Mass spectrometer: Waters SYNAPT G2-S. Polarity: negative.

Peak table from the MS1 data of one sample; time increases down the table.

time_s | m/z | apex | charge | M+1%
1010 | 117.930 | 2.6e2 | - | -
1010 | 215.042 | 2.6e2 | - | -
1010 | 598.469 | 2.6e2 | - | -
1010 | 570.310 | 2.5e2 | - | -
1013 | 285.132 | 2.9e2 | - | -
1013 | 341.136 | 2.0e2 | - | -
1017 | 117.939 | 3.0e2 | - | -
1017 | 283.153 | 2.5e2 | - | -
1017 | 772.427 | 2.4e2 | - | -
1017 | 119.987 | 2.3e2 | - | -
1017 | 759.564 | 2.2e2 | - | -
1020 | 383.134 | 2.6e2 | - | -
1020 | 301.163 | 2.5e2 | - | -
1020 | 239.097 | 2.4e2 | - | -
1020 | 723.526 | 2.2e2 | - | -
1023 | 355.277 | 2.8e2 | - | -
1023 | 282.250 | 2.7e2 | - | -
1023 | 245.087 | 2.6e2 | - | -
1023 | 298.127 | 2.4e2 | - | -
1023 | 313.198 | 2.3e2 | - | -
1023 | 271.192 | 2.3e2 | - | -
1026 | 287.148 | 2.8e2 | - | -
1026 | 168.037 | 2.7e2 | - | -
1026 | 275.166 | 2.5e2 | - | -
1030 | 352.277 | 3.0e2 | - | -
1030 | 266.007 | 2.7e2 | - | -
1030 | 966.578 | 2.5e2 | - | -
1030 | 363.212 | 2.4e2 | - | -
1030 | 224.134 | 2.4e2 | - | -
1030 | 165.038 | 2.3e2 | - | -
1033 | 491.339 | 3.0e2 | - | -
1033 | 505.124 | 2.4e2 | - | -
1036 | 313.173 | 2.6e2 | - | -
1036 | 1008.824 | 2.4e2 | - | -
1039 | 397.320 | 3.0e2 | - | -
1039 | 1063.551 | 2.8e2 | - | -
1039 | 237.153 | 2.6e2 | - | -
1039 | 327.120 | 2.4e2 | - | -
1039 | 327.212 | 2.2e2 | - | -
1039 | 808.565 | 2.2e2 | - | -
1042 | 325.140 | 2.9e2 | - | -
1042 | 491.325 | 2.5e2 | - | -
1042 | 341.262 | 2.4e2 | - | -
1042 | 299.916 | 2.4e2 | - | -
1042 | 270.962 | 2.3e2 | - | -
1046 | 251.167 | 3.0e2 | - | -
1046 | 208.992 | 2.9e2 | - | -
1046 | 206.977 | 2.8e2 | - | -
1046 | 377.073 | 2.4e2 | - | -
1046 | 298.954 | 2.3e2 | - | -
1046 | 295.130 | 2.1e2 | - | -
1046 | 221.135 | 2.1e2 | - | -
1049 | 180.083 | 2.9e2 | - | -
1049 | 484.102 | 2.9e2 | - | -
1049 | 290.137 | 2.7e2 | - | -
1049 | 281.139 | 2.5e2 | - | -
1049 | 273.961 | 2.5e2 | - | -
1049 | 141.012 | 2.4e2 | - | -
1049 | 792.430 | 2.3e2 | - | -
1049 | 517.361 | 2.2e2 | - | -
1052 | 225.153 | 2.9e2 | - | -
1052 | 257.044 | 2.3e2 | - | -
1052 | 463.287 | 2.1e2 | - | -
1055 | 408.176 | 2.4e2 | - | -
1055 | 351.174 | 2.2e2 | - | -
1055 | 241.109 | 1.9e2 | - | -
1058 | 477.302 | 3.1e2 | - | -
1058 | 730.385 | 2.9e2 | - | -
1058 | 327.926 | 2.8e2 | - | -
1058 | 1104.784 | 2.1e2 | - | -
1061 | 181.058 | 3.0e2 | - | -
1061 | 224.133 | 2.9e2 | - | -
1061 | 683.374 | 2.7e2 | - | -
1061 | 475.130 | 2.2e2 | - | -
1065 | 313.196 | 3.0e2 | - | -
1065 | 481.308 | 2.7e2 | - | -
1065 | 265.180 | 2.5e2 | - | -
1065 | 287.147 | 2.3e2 | - | -
1068 | 180.866 | 2.8e2 | - | -
1068 | 723.522 | 2.5e2 | - | -
1068 | 336.221 | 2.5e2 | - | -
1071 | 144.933 | 3.0e2 | - | -
1071 | 267.233 | 2.2e2 | - | -
1071 | 296.946 | 2.1e2 | - | -
1071 | 251.096 | 2.1e2 | - | -
1075 | 323.142 | 2.5e2 | - | -
1075 | 616.312 | 2.5e2 | - | -
1075 | 741.440 | 2.4e2 | - | -
1075 | 290.138 | 2.3e2 | - | -
1075 | 278.143 | 2.3e2 | - | -
1078 | 266.006 | 2.8e2 | - | -
1078 | 299.147 | 2.6e2 | - | -
1078 | 143.908 | 1.9e2 | - | -
1081 | 500.824 | 3.1e2 | - | -
1081 | 57.987 | 3.0e2 | - | -
1081 | 214.058 | 2.2e2 | - | -
1084 | 474.264 | 3.0e2 | - | -
1084 | 272.231 | 2.7e2 | - | -
1084 | 274.961 | 2.5e2 | - | -
1084 | 367.203 | 2.5e2 | - | -
